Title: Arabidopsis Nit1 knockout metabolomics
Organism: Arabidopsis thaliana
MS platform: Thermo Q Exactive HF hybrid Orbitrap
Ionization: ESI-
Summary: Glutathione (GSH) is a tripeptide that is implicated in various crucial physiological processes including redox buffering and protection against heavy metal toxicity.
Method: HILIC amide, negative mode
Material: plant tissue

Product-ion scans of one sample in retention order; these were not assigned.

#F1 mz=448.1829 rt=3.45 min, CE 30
{"peak_list": [[61.987, 100]]}

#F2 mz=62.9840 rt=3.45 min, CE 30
{"peak_list": [[62.984, 100], [62.991, 32]]}

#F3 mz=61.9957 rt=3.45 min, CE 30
{"peak_list": [[61.987, 100]]}

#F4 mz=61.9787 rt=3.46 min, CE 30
{"peak_list": [[61.987, 100]]}

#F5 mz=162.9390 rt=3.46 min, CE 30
{"peak_list": [[61.987, 100], [116.920, 9]]}

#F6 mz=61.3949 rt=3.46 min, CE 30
{"peak_list": [[61.395, 100], [61.421, 14], [61.851, 32], [61.855, 73]]}

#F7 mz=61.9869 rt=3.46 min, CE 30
{"peak_list": [[61.987, 100]]}

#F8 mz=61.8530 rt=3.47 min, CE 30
{"peak_list": [[61.987, 100]]}

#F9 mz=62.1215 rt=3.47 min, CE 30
{"peak_list": [[61.987, 100]]}

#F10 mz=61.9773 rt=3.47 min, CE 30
{"peak_list": [[61.987, 100]]}

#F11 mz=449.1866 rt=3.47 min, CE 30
{"peak_list": [[61.987, 100]]}

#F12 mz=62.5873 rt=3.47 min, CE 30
{"peak_list": [[61.987, 100], [62.984, 4], [62.991, 1]]}

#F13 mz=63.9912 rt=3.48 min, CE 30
{"peak_list": [[63.991, 100]]}

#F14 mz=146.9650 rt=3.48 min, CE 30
{"peak_list": [[61.987, 100]]}

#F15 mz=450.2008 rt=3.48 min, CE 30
{"peak_list": [[61.987, 100], [63.991, 8]]}

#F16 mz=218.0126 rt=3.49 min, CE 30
{"peak_list": [[71.012, 4], [88.039, 100], [146.081, 50], [196.971, 3]]}

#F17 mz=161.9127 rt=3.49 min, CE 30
{"peak_list": [[61.987, 4], [115.920, 100], [161.913, 28]]}

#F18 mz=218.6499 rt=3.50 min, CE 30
{"peak_list": [[88.039, 100], [143.454, 6], [146.082, 40]]}

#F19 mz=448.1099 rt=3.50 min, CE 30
{"peak_list": [[61.987, 100]]}

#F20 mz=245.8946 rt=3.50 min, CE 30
{"peak_list": [[61.987, 100], [153.908, 2], [199.901, 40], [245.895, 38]]}

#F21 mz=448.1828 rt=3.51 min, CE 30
{"peak_list": [[61.987, 100]]}

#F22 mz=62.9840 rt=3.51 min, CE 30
{"peak_list": [[62.984, 100], [62.991, 32]]}

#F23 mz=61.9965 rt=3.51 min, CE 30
{"peak_list": [[61.987, 100]]}

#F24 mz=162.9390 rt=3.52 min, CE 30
{"peak_list": [[61.987, 100], [116.920, 9]]}

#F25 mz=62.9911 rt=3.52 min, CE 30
{"peak_list": [[62.984, 100], [62.991, 30]]}

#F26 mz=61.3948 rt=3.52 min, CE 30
{"peak_list": [[61.394, 57], [61.579, 18], [61.590, 10], [61.853, 100]]}

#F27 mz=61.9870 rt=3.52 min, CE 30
{"peak_list": [[61.987, 100]]}

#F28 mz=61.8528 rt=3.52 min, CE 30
{"peak_list": [[61.987, 100]]}

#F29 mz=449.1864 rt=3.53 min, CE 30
{"peak_list": [[61.987, 100], [62.984, 2]]}

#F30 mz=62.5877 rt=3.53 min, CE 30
{"peak_list": [[61.987, 100], [62.984, 3], [62.991, 1]]}

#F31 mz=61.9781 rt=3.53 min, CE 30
{"peak_list": [[61.987, 100]]}

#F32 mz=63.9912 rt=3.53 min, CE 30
{"peak_list": [[63.991, 100]]}

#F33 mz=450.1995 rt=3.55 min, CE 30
{"peak_list": [[61.987, 100], [63.991, 5], [146.965, 2]]}

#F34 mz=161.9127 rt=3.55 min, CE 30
{"peak_list": [[61.987, 3], [115.920, 100], [161.913, 28]]}

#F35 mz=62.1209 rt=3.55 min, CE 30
{"peak_list": [[61.987, 100]]}

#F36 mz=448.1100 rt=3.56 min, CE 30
{"peak_list": [[61.987, 100]]}

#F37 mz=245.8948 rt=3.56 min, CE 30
{"peak_list": [[61.987, 100], [153.908, 2], [199.901, 39], [245.895, 41]]}

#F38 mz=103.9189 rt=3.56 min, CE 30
{"peak_list": [[103.919, 100], [103.940, 1]]}

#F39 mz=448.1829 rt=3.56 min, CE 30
{"peak_list": [[61.987, 100]]}

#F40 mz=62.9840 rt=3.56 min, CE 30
{"peak_list": [[62.984, 100], [62.991, 31]]}

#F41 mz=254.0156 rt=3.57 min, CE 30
{"peak_list": [[61.987, 100], [115.919, 3], [161.913, 7]]}

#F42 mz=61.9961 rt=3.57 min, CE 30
{"peak_list": [[61.987, 100]]}

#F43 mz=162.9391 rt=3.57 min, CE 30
{"peak_list": [[61.987, 100], [116.920, 8]]}

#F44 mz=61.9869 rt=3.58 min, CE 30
{"peak_list": [[61.987, 100]]}

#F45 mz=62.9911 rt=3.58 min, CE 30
{"peak_list": [[62.984, 100], [62.991, 30]]}

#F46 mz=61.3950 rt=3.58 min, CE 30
{"peak_list": [[61.395, 100], [61.580, 29], [61.852, 62]]}

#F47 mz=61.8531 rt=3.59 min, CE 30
{"peak_list": [[61.987, 100]]}

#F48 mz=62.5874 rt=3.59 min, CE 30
{"peak_list": [[61.987, 100], [62.984, 3], [62.991, 1]]}

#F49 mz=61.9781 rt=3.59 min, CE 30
{"peak_list": [[61.987, 100]]}

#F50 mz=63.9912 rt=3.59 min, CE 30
{"peak_list": [[63.991, 100]]}

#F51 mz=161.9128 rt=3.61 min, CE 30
{"peak_list": [[61.987, 3], [115.920, 100], [161.913, 32]]}

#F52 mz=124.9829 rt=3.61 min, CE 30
{"peak_list": [[50.298, 4], [51.323, 4], [61.987, 100], [76.518, 4], [93.285, 4]]}

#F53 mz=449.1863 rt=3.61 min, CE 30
{"peak_list": [[61.987, 100]]}

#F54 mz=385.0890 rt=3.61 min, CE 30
{"peak_list": [[61.987, 100], [205.050, 4]]}

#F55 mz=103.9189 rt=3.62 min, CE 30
{"peak_list": [[103.898, 1], [103.919, 100]]}

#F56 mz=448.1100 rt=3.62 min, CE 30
{"peak_list": [[61.987, 100]]}

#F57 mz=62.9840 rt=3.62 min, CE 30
{"peak_list": [[62.984, 100], [62.991, 32]]}

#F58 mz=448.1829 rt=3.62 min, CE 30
{"peak_list": [[61.987, 100]]}

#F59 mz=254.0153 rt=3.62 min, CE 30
{"peak_list": [[61.987, 100], [161.913, 6]]}

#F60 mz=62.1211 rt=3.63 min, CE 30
{"peak_list": [[61.987, 100]]}
